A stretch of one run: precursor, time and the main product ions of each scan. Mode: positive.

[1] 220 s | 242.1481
69.0389 5
83.0541 63
139.1156 100
140.1176 7
167.1106 20

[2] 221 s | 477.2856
86.1011 6
116.0745 31
120.0849 39
121.0889 4
126.0255 4
142.1264 5
147.1209 6
175.1161 5
187.1475 100
188.1510 13
193.1258 4
215.1420 33
263.1419 33
264.1441 5
354.2297 10

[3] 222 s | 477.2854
86.1006 7
101.0753 4
116.0745 31
120.0848 45
121.0883 5
142.1269 4
187.1474 100
188.1508 10
215.1424 24
263.1422 26
264.1454 5

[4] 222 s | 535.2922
86.1010 13
112.0796 6
116.0746 43
120.0851 40
130.0898 10
132.0695 54
225.1625 30
243.1741 9
245.1528 100
246.1556 14
253.1580 22
263.1417 72
264.1444 12
273.1472 41
274.1518 6
420.2149 5
533.2609 11

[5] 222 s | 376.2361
70.0707 18
72.0869 8
86.1003 26
110.0757 9
120.0845 100
147.1153 9
149.0635 16
172.1203 9
183.1523 7
185.1690 7
219.1514 15
229.1593 7
263.1429 62
264.1424 9
279.1726 9
286.0711 12
303.1451 10
314.0678 14

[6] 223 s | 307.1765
81.0753 10
107.0879 8
110.0745 10
120.0850 17
124.0800 44
126.0957 10
131.0894 9
136.0791 64
137.0829 10
138.0951 63
139.0976 9
152.0771 8
159.1223 11
162.0590 30
164.0744 100
165.0765 13
166.0892 17
185.1362 9

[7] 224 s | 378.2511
70.0701 9
72.0853 24
86.1011 56
105.0744 5
110.0772 6
120.0848 100
121.0861 10
147.1196 8
166.0900 16
180.1065 11
185.1676 51
193.1241 6
213.1618 9
217.1402 7
219.1521 8
229.1594 7
263.1421 21
279.1730 17

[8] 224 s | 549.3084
86.1012 6
100.0798 15
116.0745 36
120.0849 25
144.1056 8
146.0850 100
147.0883 7
239.1792 32
240.1825 5
257.1882 5
259.1686 72
260.1721 9
263.1423 50
264.1460 9
267.1740 12
287.1629 37
288.1662 6
414.2417 5

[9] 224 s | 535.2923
86.0649 6
86.1012 15
110.0760 6
112.0803 9
116.0748 46
120.0848 50
130.0897 12
132.0694 59
225.1622 37
243.1746 16
245.1532 100
246.1543 13
253.1577 19
263.1431 65
264.1448 11
271.1686 6
273.1486 46
533.2618 12

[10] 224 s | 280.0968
110.0762 9
120.0848 7
134.0511 24
135.0576 8
152.0612 8
156.0816 10
159.1213 6
165.0256 25
167.0307 6
180.0365 12
181.0451 22
182.0528 54
186.0833 9
217.0588 11
219.0626 10
234.0841 100
235.0884 16
262.0793 20

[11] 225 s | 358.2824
86.1012 100
105.0735 7
109.1047 8
110.0759 11
116.0743 6
117.0735 6
120.0853 6
130.0688 6
130.0914 9
132.1070 8
137.0653 5
175.1222 6
179.1099 7
199.1831 30
204.0680 10
245.1895 13
251.1511 7
253.1478 7

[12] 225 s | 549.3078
86.1014 8
100.0798 13
116.0746 31
120.0846 22
146.0851 100
147.0877 7
239.1789 24
241.1572 5
259.1680 67
260.1721 9
263.1424 44
264.1456 8
267.1731 10
287.1628 34
288.1654 6
434.2304 4

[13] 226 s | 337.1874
110.0770 6
124.0795 15
136.0796 32
146.0647 6
147.1202 4
164.0747 100
165.0780 12
182.0849 21

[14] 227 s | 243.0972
103.0574 5
118.0693 8
130.0690 12
145.0796 24
157.0675 6
170.0742 27
172.0904 100
173.0927 8
190.0999 4
198.0694 90
199.0722 7
200.0851 15
216.0793 69
217.0843 6

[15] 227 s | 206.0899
128.0531 29
132.0475 14
146.0639 100
147.0667 7

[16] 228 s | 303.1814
96.0862 6
107.0517 6
107.0890 10
120.0845 20
121.0943 6
124.0794 31
130.0703 9
133.1049 6
135.0842 6
138.0955 9
145.1028 7
158.0649 6
180.1057 100
181.1086 13
212.1015 5
243.1127 5
257.1316 9
286.0583 6

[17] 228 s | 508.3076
86.1014 29
110.0754 50
115.0906 65
120.0844 19
129.1057 30
143.0852 100
147.1167 25
173.1307 22
188.0388 23
238.0766 36
258.1494 25
260.0584 26
273.1707 32
324.1327 38
331.2107 23
357.2279 56
376.1425 21
505.2871 18

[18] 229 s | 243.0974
91.0583 6
103.0597 5
105.0731 6
110.0755 9
118.0700 7
130.0695 10
145.0797 28
157.0730 6
170.0749 30
172.0899 96
173.0949 8
182.0820 5
198.0413 6
198.0687 100
199.0738 8
200.0858 10
216.0799 92
217.0882 9

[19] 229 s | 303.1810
105.0750 12
107.0908 9
110.0779 8
120.0854 11
121.0700 7
121.0949 16
124.0798 31
133.1093 9
135.1200 9
138.0939 12
145.1031 7
147.0843 7
162.0951 9
180.1054 100
181.1047 9
255.1131 9
260.1080 7
277.1362 7

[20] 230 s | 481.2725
85.0330 40
110.0753 10
120.0853 11
126.0253 53
137.0634 19
144.1072 12
148.0786 11
149.1363 16
156.0807 10
167.1468 17
180.1057 14
213.1533 11
231.1620 35
269.1773 20
302.1442 20
355.2606 17
356.2448 100
357.2518 23

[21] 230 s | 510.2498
86.1005 12
115.0892 9
120.0845 22
143.0853 12
157.9922 15
180.1054 11
184.0750 9
188.0381 25
215.1297 28
258.1470 9
260.0578 28
273.1703 44
318.1003 10
331.2122 34
357.2260 100
358.2314 17
376.1410 26
434.1842 23

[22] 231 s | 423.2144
107.0542 7
120.0832 7
124.0799 14
133.0695 5
161.0629 5
163.0782 5
167.0735 100
168.0772 13
180.1049 97
181.1075 10
187.0792 6
193.0883 10
201.0942 5
292.2266 4
303.1733 12

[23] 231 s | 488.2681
86.1009 27
108.0154 25
120.0847 20
136.0789 20
147.1162 16
152.0401 30
166.0564 31
180.0349 35
181.0373 9
201.1267 14
213.1259 9
215.1433 9
229.1217 9
238.0778 100
239.0809 17
242.1521 10
244.1682 35
250.1222 13

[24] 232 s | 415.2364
72.0860 13
86.1007 5
107.0532 27
116.0753 6
120.0832 5
137.0634 73
138.0667 9
149.0643 10
179.0730 14
220.1361 100
221.1396 17
237.1627 57
238.1652 9
250.1465 86
251.1513 13
259.1682 5
267.1730 55
268.1758 9

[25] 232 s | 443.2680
107.0533 15
130.1264 23
149.0631 5
206.1205 100
207.1240 14
277.1944 10
278.1776 20
295.2042 37
296.2059 8

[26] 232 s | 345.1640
86.1024 9
116.0730 7
121.1049 7
123.0865 7
123.1204 8
131.0889 12
133.1059 11
137.0657 8
137.1352 11
145.1039 11
147.1221 8
171.1214 8
240.1084 7
273.1340 100
287.1479 8
299.1067 16
309.0894 9
327.0996 14

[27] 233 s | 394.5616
86.1006 43
110.0756 37
120.0855 16
129.1058 15
130.0689 21
132.0848 11
147.1183 11
151.0440 16
159.0953 49
176.1115 12
192.1408 18
201.1262 35
216.1421 13
221.1057 15
223.1603 11
234.1518 100
249.0989 11
267.1133 17

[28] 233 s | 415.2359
72.0855 14
107.0530 35
137.0633 77
138.0663 8
149.0628 11
179.0737 13
220.1364 100
221.1394 14
237.1629 49
238.1656 7
250.1464 74
251.1494 14
267.1730 43
268.1765 8

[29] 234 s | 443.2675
107.0533 17
130.1264 22
149.0633 4
206.1207 100
207.1235 15
277.1931 8
278.1787 22
279.1800 4
295.2042 38
296.2069 6

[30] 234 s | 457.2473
70.0703 6
86.1010 9
107.0533 19
125.1108 5
126.0950 29
143.1213 15
144.1052 27
159.0956 9
199.1823 7
206.1205 100
207.1234 13
229.1574 34
230.1620 5
291.1721 16
292.1588 21
293.1604 5
309.1835 49
310.1870 10

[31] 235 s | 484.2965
107.0534 9
110.0755 5
114.0954 5
149.0633 4
156.0806 5
171.1528 6
206.1206 100
207.1242 14
277.1941 17
278.1974 5
318.2200 44
319.2123 13
336.2308 43
337.2327 10
484.3017 15

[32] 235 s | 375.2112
137.0635 6
303.1803 100
304.1839 13

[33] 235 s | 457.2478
70.0707 17
86.1014 26
107.0532 21
126.0960 26
143.1226 15
144.1066 21
148.1163 13
159.0938 11
199.1833 21
206.1204 87
207.1245 14
229.1573 100
230.1606 12
251.1431 36
291.1714 15
292.1538 17
309.1846 51
343.0859 11

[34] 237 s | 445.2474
72.0860 7
137.0635 72
138.0670 7
179.0736 14
250.1466 100
251.1498 17
267.1732 67
268.1762 11

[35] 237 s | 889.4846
250.1466 15
267.1729 36
268.1761 6
445.2347 100
446.2383 28
447.2411 4

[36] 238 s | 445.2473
72.0858 8
137.0633 81
138.0669 8
179.0736 15
250.1465 100
251.1497 18
267.1730 65
268.1762 11

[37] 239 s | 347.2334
105.0736 8
107.0894 7
119.0890 7
133.1054 7
137.0630 10
145.1040 13
147.1188 13
157.1070 9
159.1204 18
161.1356 14
171.1204 10
173.1353 7
228.0492 13
253.1961 9
273.1694 100
274.1731 19
329.2145 8
345.1895 97

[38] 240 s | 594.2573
126.0253 23
199.1520 6
208.0665 26
227.1464 17
253.1607 12
317.2290 14
335.2389 78
336.2420 24
337.2518 6
352.1601 7
353.2495 22
354.2534 6
460.2530 65
461.2560 19
462.2643 11
478.2629 100
479.2663 32
480.2672 8

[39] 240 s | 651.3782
229.1573 32
261.1631 19
264.1251 62
282.1361 44
311.1773 48
339.1723 41
341.1873 66
359.1985 100
360.2003 26
369.1829 50
377.2093 43
387.1937 71
388.1963 19
405.2036 36
452.2567 33
482.2670 38
500.2763 36
597.3301 25

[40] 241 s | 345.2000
273.1699 100
274.1721 10
285.1162 4

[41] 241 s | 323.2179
59.0566 8
81.0737 6
85.0697 5
103.0798 26
107.0524 8
117.0955 5
119.0883 5
121.1044 4
131.0735 100
133.1058 9
136.0794 9
138.0943 4
147.1219 5
149.0842 6
160.0775 5
164.0748 11
167.0955 5
220.1724 7

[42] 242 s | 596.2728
126.0257 15
199.1517 5
208.0670 13
209.1359 5
213.1670 5
227.1461 13
227.1828 4
319.2449 14
320.2487 4
335.2396 5
337.2555 47
338.2584 13
460.2532 4
462.2693 100
463.2727 32
464.2707 8
478.2640 6
480.2788 9

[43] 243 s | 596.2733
126.0258 15
199.1518 5
208.0675 12
209.1357 5
213.1673 6
227.1465 12
227.1826 5
319.2454 15
337.2555 47
338.2586 13
462.2696 100
463.2728 31
464.2710 7
480.2794 8

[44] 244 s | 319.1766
106.0693 9
124.0785 5
131.0736 4
132.0843 5
134.0638 21
135.0712 10
136.0794 6
148.0794 100
149.0846 12
166.0902 53
167.0926 7
176.0745 16
194.0843 68
195.0866 7
231.1519 4
259.1465 5

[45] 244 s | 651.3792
229.1582 37
261.1636 21
264.1258 58
282.1363 44
311.1778 53
339.1730 45
341.1884 70
359.1992 100
360.2031 28
369.1839 57
377.2098 44
387.1938 72
388.1982 20
405.2045 32
452.2569 35
482.2672 39
500.2782 34
597.3307 22

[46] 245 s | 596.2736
126.0259 17
159.1208 4
199.1515 6
208.0674 13
209.1361 6
213.1673 6
227.1466 13
227.1831 5
241.1985 4
319.2452 16
320.2480 4
337.2557 50
338.2590 14
462.2698 100
463.2731 32
464.2704 8
480.2806 8

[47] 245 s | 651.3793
229.1589 34
261.1624 19
264.1262 56
282.1366 43
311.1792 51
339.1724 42
341.1889 66
359.1993 100
360.2026 22
369.1837 52
377.2094 41
387.1940 78
388.1967 20
405.2050 29
452.2567 36
482.2682 39
500.2786 32
597.3312 24

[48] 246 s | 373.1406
109.1052 10
119.0887 9
121.1053 8
135.1188 12
137.0632 28
147.1200 8
167.0741 8
253.0896 19
271.0996 46
272.1035 10
281.0828 32
282.0906 10
285.1150 21
313.1099 100
314.1121 15
327.1278 13
355.1201 39
356.1213 8

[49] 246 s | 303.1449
146.0655 22
180.1044 19
212.1048 10
214.1181 9
215.1212 9
226.0792 8
227.0834 11
228.0944 10
229.0966 9
229.1365 66
230.1382 9
241.1003 12
242.1107 11
243.1153 16
255.1152 15
257.1317 100
258.1362 16
285.1257 13

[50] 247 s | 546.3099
108.0160 11
116.0753 6
130.0550 8
152.0412 17
166.0561 11
178.0898 32
179.0923 6
180.0370 18
229.1557 5
238.0777 100
239.0803 10
291.1718 21
292.1759 4
319.1683 10
543.2805 7

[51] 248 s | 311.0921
92.0540 21
108.0484 38
127.0535 4
154.0650 12
155.0727 7
156.0152 42
156.0806 100
157.0834 5
173.0625 7
218.0264 8
245.1066 11

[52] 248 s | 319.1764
106.0689 7
124.0796 7
132.0844 4
134.0637 21
135.0708 7
136.0787 9
148.0794 100
149.0842 14
164.0744 8
166.0899 62
167.0928 5
176.0740 18
194.0844 74
195.0879 5

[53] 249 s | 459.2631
86.1010 17
103.1279 6
137.0636 59
138.0665 6
179.0740 6
264.1621 26
281.1890 100
282.1911 15

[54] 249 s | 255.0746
91.0580 10
97.0697 15
119.0547 8
137.0269 47
145.0314 7
153.0741 16
153.1312 21
157.0685 10
171.0845 15
181.0684 36
182.0733 11
184.0543 8
199.0784 100
200.0819 10
209.0685 8
227.0724 39
228.0755 8
237.0563 20

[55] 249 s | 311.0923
92.0539 23
108.0484 36
141.0570 4
154.0648 10
155.0723 8
156.0150 36
156.0803 100
157.0829 5
173.0616 8
218.0264 8
245.1066 12

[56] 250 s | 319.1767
106.0689 4
108.0851 6
124.0788 10
134.0635 23
135.0720 7
136.0790 17
138.0948 6
148.0792 100
149.0848 12
150.0958 5
151.0784 7
164.0735 17
166.0900 51
167.0938 6
176.0736 16
194.0847 69
195.0878 6
273.1624 4

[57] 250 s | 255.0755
91.0595 15
97.0674 14
119.0523 14
126.0252 9
137.0276 52
143.0896 8
152.0670 10
153.0726 15
153.1309 13
157.0688 14
171.0843 14
181.0694 44
182.0732 11
199.0785 100
200.0826 12
209.0727 11
227.0724 47
237.0564 23

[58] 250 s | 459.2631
86.1012 34
126.0261 14
135.0861 7
137.0625 59
137.0987 7
138.0666 11
150.0611 7
157.1042 10
173.1334 9
185.1688 9
203.1471 8
245.1864 7
264.1604 22
281.1890 100
282.1913 24
319.2434 7
337.2529 10
391.2295 8

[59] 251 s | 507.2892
85.0327 11
119.0894 11
123.0852 7
126.0259 50
137.0997 14
144.1061 19
162.1154 6
175.1523 16
185.1355 19
193.1618 5
203.1463 29
221.1563 48
222.1609 8
346.1708 10
381.2768 16
382.2612 100
383.2641 31
435.2598 12

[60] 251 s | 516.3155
126.0257 100
147.1208 14
159.1208 23
161.1358 27
173.1357 10
175.1510 10
199.1516 14
208.0672 27
213.1674 13
227.1462 11
309.2621 10
319.2437 24
337.2549 73
338.2580 17
355.2646 29
462.2690 77
463.2737 25
480.2807 30

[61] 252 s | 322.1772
108.0847 11
123.0844 5
136.0794 14
150.0953 13
151.0792 100
152.0823 8
168.1059 12
178.0888 4
203.1108 6
229.1265 4
247.1353 5

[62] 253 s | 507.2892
85.0327 14
86.1013 7
109.1054 9
119.0877 10
120.0840 9
126.0259 40
137.0641 7
137.1004 9
144.1062 19
175.1533 14
185.1355 16
203.1470 22
221.1557 37
222.1602 9
381.2779 17
382.2621 100
383.2650 23
435.2562 22

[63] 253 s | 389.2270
137.0628 25
153.0589 13
161.0636 58
203.0747 15
221.0626 21
225.0953 25
242.0289 20
253.0882 56
260.0401 20
267.1049 31
283.0982 19
285.1145 90
286.1179 21
311.0941 13
317.1958 100
318.1979 18
327.1245 17
331.2100 18

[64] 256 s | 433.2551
361.2218 100
362.2249 21

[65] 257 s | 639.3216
177.0581 4
345.1467 100
346.1509 22
470.2298 11

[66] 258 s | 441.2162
117.0372 4
145.0322 33
177.0582 100
178.0610 12
265.1580 9

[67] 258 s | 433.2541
107.0901 10
109.1057 4
120.0695 5
133.1045 6
147.0840 6
147.1199 6
181.0517 7
193.0916 9
247.0873 7
271.1226 6
351.1860 16
361.2211 100
362.2243 14
369.1989 11
370.1996 7
375.2391 8

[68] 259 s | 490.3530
85.0332 25
86.1015 33
95.0897 19
116.0759 38
120.0843 100
121.1049 22
151.1177 17
159.1200 16
161.1361 24
184.0746 17
185.1686 44
207.0687 20
213.1660 24
233.1654 37
279.1701 22
293.2153 30
349.1478 17
410.2594 16

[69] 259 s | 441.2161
145.0325 34
146.0359 5
149.0633 4
177.0582 100
178.0614 13
265.1589 9
269.1929 7

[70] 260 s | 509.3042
85.0334 25
126.0260 43
144.1062 14
162.1167 5
177.1670 7
195.1781 9
240.1990 5
241.1847 5
259.1939 27
260.1952 5
297.2099 16
325.2041 8
330.1779 18
343.2144 5
348.1876 10
383.2942 13
384.2775 100
385.2808 29

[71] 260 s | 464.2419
95.0900 4
110.0761 11
118.0463 4
133.0688 8
137.0630 6
149.0619 5
156.0796 12
161.0638 4
165.0944 9
167.0732 5
177.0575 10
193.0898 100
194.0905 11
209.0843 11
271.1687 6
385.0408 5
422.3020 5
462.3591 8

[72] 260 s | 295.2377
85.0328 27
110.0631 38
120.0483 42
124.0801 89
125.0869 46
136.0792 24
151.1174 28
162.1168 37
163.1159 16
164.0739 26
181.9861 13
199.9937 15
211.1273 47
269.1354 16
271.1459 21
283.1460 15
285.1620 100
286.1656 14

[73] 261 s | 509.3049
85.0332 30
126.0258 48
144.1046 18
162.1157 6
177.1677 9
180.1049 9
195.1778 10
241.1834 7
255.1722 11
259.1938 33
260.1973 6
297.2097 22
325.2008 8
330.1761 17
348.1858 8
383.2931 15
384.2769 100
385.2799 29

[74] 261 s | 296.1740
81.0616 6
96.0854 7
110.0643 39
124.0795 100
125.0870 33
126.0947 11
136.0808 22
164.0748 33
180.1066 9
211.1252 30
212.1319 14
225.1423 14
226.1478 7
269.1278 6
271.1491 15
283.1475 13
285.1633 65
286.1644 14

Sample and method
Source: Mus musculus
MS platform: impact
Study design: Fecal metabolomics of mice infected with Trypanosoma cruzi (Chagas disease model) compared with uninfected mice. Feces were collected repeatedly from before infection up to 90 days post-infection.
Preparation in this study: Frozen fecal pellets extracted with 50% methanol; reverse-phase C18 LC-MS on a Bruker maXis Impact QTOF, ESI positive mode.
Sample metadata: method: LC-MS C18 positive ESI, maXis Impact; latitude and longitude as deposited: 32.84 N, 117.26 W; extract: 50% methanol; treatment: uninfected control; material: feces; time: day 7 post-infection; health: healthy; infection phase: post
Tags: Chagas, fecal, Trypanosoma cruzi
